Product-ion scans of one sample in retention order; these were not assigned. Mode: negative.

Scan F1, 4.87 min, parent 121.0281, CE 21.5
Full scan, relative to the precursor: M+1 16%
strong (>30%): 121.028
medium (5-30%): 70.742
weak (<5%): 55.274 58.438 59.635

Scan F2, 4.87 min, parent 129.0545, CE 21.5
strong (>30%): 85.028 99.057 99.924 101.023 129.055

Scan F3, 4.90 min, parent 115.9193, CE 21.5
strong (>30%): 115.919
medium (5-30%): 99.924

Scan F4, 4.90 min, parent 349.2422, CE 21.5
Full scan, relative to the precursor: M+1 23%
strong (>30%): 349.242
medium (5-30%): 71.155 71.157 71.161 335.669
weak (<5%): 53.300 61.412 75.842 83.291 94.925 165.313 179.722

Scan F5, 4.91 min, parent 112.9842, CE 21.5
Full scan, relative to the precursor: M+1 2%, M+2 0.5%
strong (>30%): 68.994
medium (5-30%): 112.984

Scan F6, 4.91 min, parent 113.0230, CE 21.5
strong (>30%): 68.994

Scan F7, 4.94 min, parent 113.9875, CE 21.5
strong (>30%): 68.994 69.998
medium (5-30%): 97.930 113.987
weak (<5%): 71.043 82.043

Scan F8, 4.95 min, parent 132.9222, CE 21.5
strong (>30%): 115.919
medium (5-30%): 100.932 132.922
weak (<5%): 116.920

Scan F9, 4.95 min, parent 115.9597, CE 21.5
strong (>30%): 99.924

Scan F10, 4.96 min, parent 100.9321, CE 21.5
strong (>30%): 100.932
weak (<5%): 80.047

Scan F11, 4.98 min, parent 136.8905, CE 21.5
strong (>30%): 136.891
medium (5-30%): 93.033 93.045
weak (<5%): 51.974 55.968

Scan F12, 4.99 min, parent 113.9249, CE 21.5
strong (>30%): 68.994 69.998 113.925
medium (5-30%): 97.930
weak (<5%): 55.891 59.052 70.100

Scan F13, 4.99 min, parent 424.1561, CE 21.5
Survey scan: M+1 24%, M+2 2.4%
strong (>30%): 99.924 115.919 144.922 379.158
medium (5-30%): 100.932 116.927
weak (<5%): 150.884 197.796 344.405

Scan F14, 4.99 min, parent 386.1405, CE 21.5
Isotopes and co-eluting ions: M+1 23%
strong (>30%): 99.924 100.932 144.922 341.144
medium (5-30%): 115.920 171.163 217.837 247.851

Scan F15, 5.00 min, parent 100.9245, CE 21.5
strong (>30%): 99.924 100.925 100.932
weak (<5%): 100.968

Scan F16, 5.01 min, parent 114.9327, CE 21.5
strong (>30%): 99.924 114.933
medium (5-30%): 68.994 97.930

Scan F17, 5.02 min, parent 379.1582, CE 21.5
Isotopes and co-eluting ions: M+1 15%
strong (>30%): 379.158
weak (<5%): 99.925 116.927 191.227 361.150

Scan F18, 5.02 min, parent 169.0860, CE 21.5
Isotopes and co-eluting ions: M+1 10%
strong (>30%): 71.160 125.096
medium (5-30%): 51.363 60.588 71.164 80.797 125.060 154.723 169.086

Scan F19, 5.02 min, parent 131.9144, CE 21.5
strong (>30%): 115.919
medium (5-30%): 69.290 69.294 99.924 100.932

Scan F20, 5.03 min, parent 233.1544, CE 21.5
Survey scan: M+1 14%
strong (>30%): 233.154
weak (<5%): 63.026 83.049 210.195

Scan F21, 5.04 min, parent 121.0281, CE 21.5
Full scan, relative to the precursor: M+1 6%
strong (>30%): 121.028
weak (<5%): 94.028 100.925 117.097

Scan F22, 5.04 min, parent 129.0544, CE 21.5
strong (>30%): 53.069 97.930 99.924 129.054

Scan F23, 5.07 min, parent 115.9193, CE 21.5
strong (>30%): 115.919
medium (5-30%): 99.924

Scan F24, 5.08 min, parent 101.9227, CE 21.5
strong (>30%): 99.924 101.923

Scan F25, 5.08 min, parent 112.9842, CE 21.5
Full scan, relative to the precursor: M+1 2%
strong (>30%): 68.994
medium (5-30%): 112.984

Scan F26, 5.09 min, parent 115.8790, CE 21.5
strong (>30%): 99.924
weak (<5%): 115.882

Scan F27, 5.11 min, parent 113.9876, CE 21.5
strong (>30%): 68.994 69.998 97.930
medium (5-30%): 102.947 113.987

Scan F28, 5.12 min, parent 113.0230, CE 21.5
strong (>30%): 68.994

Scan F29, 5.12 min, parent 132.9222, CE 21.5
strong (>30%): 115.919
medium (5-30%): 100.932 132.922
weak (<5%): 116.919

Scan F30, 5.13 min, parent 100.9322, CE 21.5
strong (>30%): 99.924 100.925 100.932
weak (<5%): 100.963

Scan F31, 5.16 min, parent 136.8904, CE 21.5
strong (>30%): 136.891
medium (5-30%): 93.033 93.044
weak (<5%): 52.987 98.975

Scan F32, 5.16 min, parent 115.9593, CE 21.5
strong (>30%): 99.924
medium (5-30%): 70.032 115.960

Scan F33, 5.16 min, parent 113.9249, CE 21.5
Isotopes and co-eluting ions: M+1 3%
strong (>30%): 68.994 113.925
medium (5-30%): 69.998 97.930
weak (<5%): 88.893 97.971

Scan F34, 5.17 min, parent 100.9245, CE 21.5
strong (>30%): 100.924
weak (<5%): 81.963

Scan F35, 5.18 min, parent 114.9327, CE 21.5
strong (>30%): 99.924 114.933
medium (5-30%): 68.994 97.930

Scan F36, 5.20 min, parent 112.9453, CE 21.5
strong (>30%): 68.994

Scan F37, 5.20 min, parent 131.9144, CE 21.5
strong (>30%): 115.919
medium (5-30%): 69.981 99.924 100.932
weak (<5%): 69.977

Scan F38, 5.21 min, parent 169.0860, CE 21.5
strong (>30%): 125.096
medium (5-30%): 100.078 146.148 169.086

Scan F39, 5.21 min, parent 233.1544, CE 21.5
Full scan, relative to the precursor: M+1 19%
strong (>30%): 233.154
medium (5-30%): 70.745
weak (<5%): 53.297 70.749 97.269 125.494 146.066 152.528 159.701 169.650 171.486

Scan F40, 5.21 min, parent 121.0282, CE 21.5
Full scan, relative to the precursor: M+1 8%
strong (>30%): 121.028
medium (5-30%): 71.154 71.160 71.163
weak (<5%): 55.475 81.111

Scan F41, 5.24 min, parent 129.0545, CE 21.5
strong (>30%): 55.010 99.924 113.027

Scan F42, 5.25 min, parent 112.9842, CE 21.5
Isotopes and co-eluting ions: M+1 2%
strong (>30%): 68.994
medium (5-30%): 112.984

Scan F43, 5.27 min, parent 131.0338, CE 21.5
strong (>30%): 99.924 113.925
medium (5-30%): 87.044 131.034

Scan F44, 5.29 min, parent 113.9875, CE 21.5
strong (>30%): 68.994 69.998 97.930
medium (5-30%): 113.988

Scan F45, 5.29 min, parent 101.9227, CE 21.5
strong (>30%): 99.924 101.923

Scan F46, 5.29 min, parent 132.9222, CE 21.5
strong (>30%): 115.919
medium (5-30%): 100.932 132.922
weak (<5%): 116.920

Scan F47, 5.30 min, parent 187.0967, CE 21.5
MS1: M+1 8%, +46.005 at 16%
strong (>30%): 125.096 187.097
medium (5-30%): 97.930 98.938 99.924 113.925 115.920 116.927 142.897 158.892 159.892
weak (<5%): 57.955 78.899 81.050

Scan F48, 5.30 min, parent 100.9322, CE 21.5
strong (>30%): 100.932
weak (<5%): 56.052 71.046 71.050

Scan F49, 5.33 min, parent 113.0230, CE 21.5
strong (>30%): 68.994

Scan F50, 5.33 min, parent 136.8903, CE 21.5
strong (>30%): 136.890
medium (5-30%): 70.030 70.034 93.033 93.045

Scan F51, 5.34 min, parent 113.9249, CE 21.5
strong (>30%): 113.925
medium (5-30%): 68.994 69.998 97.930
weak (<5%): 103.059

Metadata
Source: Solanum lycopersicum
Acquired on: Thermo Q Exactive Plus Orbitrap
Study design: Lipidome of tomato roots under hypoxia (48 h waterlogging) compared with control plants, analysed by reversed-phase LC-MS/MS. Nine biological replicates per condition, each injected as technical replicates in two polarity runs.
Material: roots
Strain: Moneymaker
Extract: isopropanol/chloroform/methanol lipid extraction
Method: C30 reversed phase, negative mode
Treatment: hypoxia (48 h waterlogging)
Project: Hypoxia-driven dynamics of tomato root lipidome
